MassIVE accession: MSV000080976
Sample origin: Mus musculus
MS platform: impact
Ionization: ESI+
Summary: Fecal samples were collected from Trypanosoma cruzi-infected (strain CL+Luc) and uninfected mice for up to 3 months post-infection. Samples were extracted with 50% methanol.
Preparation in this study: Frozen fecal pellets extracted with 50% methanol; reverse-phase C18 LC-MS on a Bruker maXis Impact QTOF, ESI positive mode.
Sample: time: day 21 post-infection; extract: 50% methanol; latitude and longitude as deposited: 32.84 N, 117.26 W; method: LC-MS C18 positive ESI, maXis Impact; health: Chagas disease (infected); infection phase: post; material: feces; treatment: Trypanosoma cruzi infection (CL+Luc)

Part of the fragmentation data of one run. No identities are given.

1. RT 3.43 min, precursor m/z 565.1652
295.0630(28)
307.0634(19)
325.0742(42)
337.0738(34)
349.0741(38)
355.0852(18)
361.0722(19)
379.0836(78)
380.0864(20)
391.0836(64)
392.0861(18)
403.0838(18)
409.0942(100)
410.0965(25)
421.0955(17)
427.1045(65)
428.1080(19)
433.0945(32)
445.0974(13)
457.1142(17)
463.1057(19)
475.1070(15)
481.1165(35)
493.1144(24)
499.1258(25)
511.1268(55)
512.1294(19)
529.1355(26)

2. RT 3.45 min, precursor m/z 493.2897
98.1015(4)
100.0810(4)
112.1174(7)
119.0542(8)
120.0612(6)
129.1436(6)
155.1226(28)
156.1256(3)
169.1386(3)
212.1802(4)
214.1957(7)
219.0634(3)
229.2061(22)
230.2099(3)
251.0738(24)
252.0766(4)
253.0894(4)
265.0897(81)
266.0931(17)
322.1473(6)
348.1615(3)
419.1991(6)
450.2413(6)
464.2562(12)
465.2602(4)
466.2709(6)
476.2578(6)
493.2831(100)

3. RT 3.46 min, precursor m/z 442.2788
72.0871(4)
107.0543(10)
149.0645(4)
205.1378(17)
206.1218(100)
207.1250(14)
220.1373(8)
223.1482(5)
276.2107(14)
277.1953(17)
278.1981(3)
294.2213(12)
425.2466(10)
426.2498(3)
442.2729(36)

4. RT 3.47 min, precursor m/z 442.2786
72.0872(6)
107.0543(13)
149.0644(5)
205.1376(19)
206.1217(100)
207.1248(14)
220.1371(8)
223.1479(5)
276.2108(12)
277.1953(17)
278.1984(3)
294.2209(11)
425.2462(8)
442.2726(28)

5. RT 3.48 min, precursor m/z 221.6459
107.0543(32)
116.0547(8)
134.0651(12)
144.0494(19)
148.0439(7)
162.0596(100)
163.0627(9)
206.1213(6)

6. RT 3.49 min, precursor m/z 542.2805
86.1023(35)
129.1438(31)
147.0489(38)
169.1381(23)
187.1482(59)
191.0739(62)
200.0956(42)
218.1059(61)
221.1315(27)
236.1170(37)
248.1317(28)
251.1427(34)
265.1582(100)
266.1624(24)
269.1539(35)
279.1391(29)
279.1743(89)
293.1530(50)
295.1688(92)
313.1791(76)
319.2046(27)
323.1628(26)
331.1898(44)
458.2325(61)
459.2365(23)
488.2387(25)
539.3244(79)
540.3287(33)

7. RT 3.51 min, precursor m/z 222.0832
107.0544(8)
116.0545(7)
134.0648(13)
144.0493(17)
148.0437(6)
162.0596(100)
163.0621(6)

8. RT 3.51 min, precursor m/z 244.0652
84.0876(5)
91.0623(5)
93.0749(5)
107.0543(13)
110.0778(5)
112.1164(6)
119.0540(5)
119.0904(4)
123.0472(4)
133.0683(4)
133.1065(4)
146.0410(9)
149.0664(8)
155.1226(6)
161.0527(6)
161.1022(5)
162.0582(12)
167.0745(100)
168.0775(6)
185.0134(5)
208.0367(4)
228.0333(4)

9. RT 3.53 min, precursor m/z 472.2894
72.0873(9)
107.0543(8)
137.0644(22)
149.0643(4)
179.0747(4)
205.1379(15)
206.1216(87)
207.1253(13)
220.1380(7)
223.1483(5)
235.1475(19)
236.1320(100)
237.1349(17)
250.1473(6)
253.1580(5)
276.2103(11)
277.1947(16)
278.1980(3)
294.2213(12)
306.2211(16)
307.2059(18)
308.2092(3)
324.2312(12)
325.2334(3)
455.2566(17)
456.2594(6)
472.2827(71)

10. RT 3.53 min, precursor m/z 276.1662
72.0871(13)
98.0656(17)
107.0549(20)
114.1074(26)
120.0620(6)
120.0868(6)
131.1344(61)
157.1131(42)
159.0480(12)
171.0490(24)
179.0899(11)
183.1077(6)
187.0435(9)
191.0901(8)
207.0836(29)
208.0875(9)
218.0775(11)
219.0842(38)
220.0899(6)
229.0777(7)
235.0787(51)
237.0937(27)
247.0797(39)
248.0795(12)
263.0731(100)
264.0764(18)
265.0891(96)
266.0928(14)

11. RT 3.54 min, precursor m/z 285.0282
92.0548(56)
108.0494(100)
109.0530(6)
110.0663(8)
120.0608(5)
130.0210(9)
156.0158(91)
157.0193(5)

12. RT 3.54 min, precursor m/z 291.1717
98.0665(13)
107.0527(17)
110.0760(25)
114.1075(26)
120.0841(12)
130.0702(63)
131.1343(46)
132.0855(18)
146.0662(19)
157.1132(40)
158.0115(14)
159.0958(100)
170.0654(36)
184.0785(14)
185.0739(65)
188.0749(29)
206.1201(20)
207.0847(14)
217.0541(21)
227.0839(32)
235.0792(25)
245.0940(16)
263.0743(18)
267.1055(17)
277.0916(19)
278.0598(71)
279.0607(15)
280.0721(12)

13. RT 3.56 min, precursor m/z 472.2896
72.0867(9)
107.0544(9)
112.1173(4)
137.0645(24)
149.0641(4)
179.0745(5)
205.1375(14)
206.1217(82)
207.1245(12)
220.1361(8)
223.1476(4)
235.1478(19)
236.1320(100)
237.1357(16)
250.1479(5)
253.1580(4)
276.2103(10)
277.1952(16)
294.2208(12)
295.2236(3)
306.2205(15)
307.2056(16)
308.2088(3)
324.2321(10)
455.2572(15)
456.2600(5)
472.2827(59)

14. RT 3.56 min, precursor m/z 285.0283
92.0549(79)
108.0494(98)
109.0526(5)
110.0654(11)
120.0609(4)
130.0214(13)
156.0160(100)
157.0178(4)

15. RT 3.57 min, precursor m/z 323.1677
124.0812(27)
125.0837(4)
136.0805(39)
137.0821(5)
148.0792(4)
164.0754(100)
165.0777(9)
182.0854(17)

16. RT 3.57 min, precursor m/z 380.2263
84.0513(6)
86.1022(21)
101.0761(11)
110.0768(12)
120.0846(10)
121.0919(5)
136.0819(5)
142.1265(20)
143.1239(8)
152.1113(5)
159.1015(7)
162.0583(6)
166.0955(5)
177.0572(6)
179.1023(5)
187.1485(100)
188.1517(12)
211.1519(5)
215.1423(6)
253.1667(8)
272.1743(5)
274.1948(14)
275.2008(9)
279.1380(7)
289.2052(28)
290.2064(32)
336.2122(9)
378.2271(8)

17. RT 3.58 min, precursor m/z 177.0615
63.0296(4)
78.0531(11)
89.0442(100)
90.0472(8)
91.0602(5)
104.0548(24)
105.0483(13)
106.0474(15)
117.0382(56)
118.0435(5)
134.0410(38)
135.0477(5)
145.0333(23)
146.0373(3)
149.0643(29)
150.0691(5)
160.0444(10)
162.0352(4)
177.0597(11)

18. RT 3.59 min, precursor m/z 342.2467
70.0711(51)
72.0857(8)
84.0857(5)
85.0340(7)
86.1025(26)
95.0917(6)
110.0771(7)
120.0850(7)
121.0332(4)
132.0870(7)
132.1058(6)
134.0531(4)
137.0658(5)
137.1015(7)
145.0334(4)
177.0595(9)
182.0538(24)
183.0562(10)
183.1532(32)
184.1563(4)
185.1683(9)
208.0329(14)
211.1496(12)
229.1583(100)
230.1629(9)
245.1875(7)
287.1469(4)
340.2280(5)

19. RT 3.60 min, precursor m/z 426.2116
70.0712(25)
84.0871(4)
91.0603(4)
108.0176(5)
119.0533(4)
120.0851(7)
123.0855(13)
129.1059(3)
136.0805(61)
137.0845(6)
147.0485(6)
152.0426(6)
156.0827(3)
166.0611(3)
166.0922(7)
180.0362(3)
187.0851(4)
189.1276(6)
217.1381(4)
233.1318(9)
235.0852(6)
238.0801(10)
254.1567(5)
261.1263(4)
263.1426(100)
264.1442(16)
426.2068(7)

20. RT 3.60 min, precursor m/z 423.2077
70.0717(33)
84.0859(5)
86.1014(9)
91.0609(5)
95.0914(6)
119.0541(8)
120.0849(12)
123.0861(17)
130.0702(5)
130.0914(5)
132.0848(6)
136.0809(87)
147.0473(7)
147.1161(5)
164.0739(6)
175.1203(8)
187.0840(11)
189.1275(5)
201.1274(21)
233.1342(6)
235.0857(8)
250.1215(5)
254.1611(7)
263.1428(100)
264.1472(7)
309.1984(6)
421.2058(6)
421.2513(6)

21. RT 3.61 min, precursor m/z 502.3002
72.0873(4)
137.0646(23)
162.0591(4)
177.0593(3)
179.0740(4)
235.1478(17)
236.1319(100)
237.1348(17)
250.1476(8)
253.1588(6)
306.2205(13)
307.2055(19)
308.2081(4)
324.2301(15)
325.2346(3)
485.2662(10)
502.2929(44)

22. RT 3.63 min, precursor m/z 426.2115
70.0705(22)
84.0868(10)
86.1018(12)
108.0168(6)
110.0755(14)
116.0763(8)
119.0528(8)
120.0879(7)
129.1063(6)
130.0717(6)
131.0539(6)
136.0813(59)
146.0658(9)
152.0415(9)
152.1100(9)
161.0663(6)
170.0649(7)
173.1326(28)
185.1681(9)
189.1287(6)
201.1289(8)
235.1478(6)
238.0786(5)
263.1432(100)
264.1435(16)
267.1154(9)
273.1005(8)
273.1271(37)

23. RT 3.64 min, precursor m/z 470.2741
72.0867(4)
107.0541(6)
117.0386(4)
137.0643(6)
145.0331(30)
147.0490(6)
149.0644(6)
177.0591(100)
178.0625(13)
205.1376(3)
206.1214(83)
207.1250(11)
223.1483(5)
236.1323(12)
248.1326(4)
250.1478(8)
277.1949(19)
278.1976(3)
294.2214(30)
295.2243(5)
307.2043(4)
324.2326(4)
455.2575(19)
456.2592(4)
468.1584(12)
470.2675(16)

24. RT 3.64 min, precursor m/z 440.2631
72.0872(4)
107.0546(4)
119.0540(8)
147.0487(100)
148.0521(11)
177.0583(4)
201.0586(8)
203.1225(8)
204.1061(53)
205.1097(8)
205.1374(4)
206.1217(51)
207.1246(6)
220.1377(6)
221.1331(6)
223.1494(5)
274.1963(7)
275.1806(13)
277.1947(19)
278.1983(3)
292.2053(24)
293.2093(5)
294.2211(22)
295.2239(3)
323.0943(12)
357.1841(3)
422.1620(4)
438.2407(5)

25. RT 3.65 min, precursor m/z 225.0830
89.0449(7)
91.0598(46)
95.0534(8)
104.0307(7)
117.0381(11)
118.0455(14)
119.0541(73)
120.0574(7)
121.0326(14)
129.0490(8)
132.0252(29)
133.0288(7)
134.0399(8)
135.0497(16)
136.0573(16)
137.0629(8)
145.0338(9)
147.0480(100)
149.0277(55)
157.0432(13)
163.0443(7)
164.0513(23)
167.0775(7)
175.0426(43)
177.0224(8)
179.0746(24)
192.0458(48)
207.0703(15)

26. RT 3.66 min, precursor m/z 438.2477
72.0871(3)
119.0541(7)
147.0489(100)
148.0522(10)
203.1221(5)
204.1062(62)
205.1095(9)
218.1212(4)
221.1328(7)
274.1948(4)
275.1794(19)
276.1829(4)
292.2057(41)
293.2085(8)
438.2418(9)

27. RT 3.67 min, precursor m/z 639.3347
116.0757(30)
120.0858(21)
187.1485(13)
200.0959(11)
218.1066(22)
236.1170(23)
251.1428(20)
263.1429(100)
264.1458(18)
265.1579(34)
269.1534(14)
279.1381(33)
293.1530(34)
295.1690(68)
296.1714(12)
297.1481(16)
313.1792(59)
323.1634(49)
331.1896(46)
341.1744(35)
349.1997(12)
359.1846(22)
426.2052(11)
440.2208(23)
470.2321(28)
488.2415(11)
555.2823(16)
585.2943(18)

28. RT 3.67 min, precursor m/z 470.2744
120.0852(6)
136.0804(7)
137.0654(7)
145.0332(21)
147.0486(36)
149.0649(7)
155.0871(10)
177.0590(100)
178.0631(15)
204.1062(20)
206.1218(63)
207.1239(9)
226.1222(9)
229.1588(8)
234.1178(13)
236.1313(22)
250.1499(9)
277.1942(19)
292.2048(7)
294.2210(27)
295.2255(6)
307.2035(9)
322.2126(6)
324.2315(17)
453.2401(12)
455.2594(15)
468.1619(13)
470.2695(30)

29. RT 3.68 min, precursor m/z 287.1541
92.0550(4)
107.0538(3)
108.0492(6)
156.0159(3)
157.0890(2)
215.1295(66)
216.1336(6)
285.1357(2)
287.1505(100)

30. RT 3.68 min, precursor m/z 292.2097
119.0540(13)
147.0486(100)
148.0527(7)
166.0917(5)
204.1055(49)
205.1076(4)
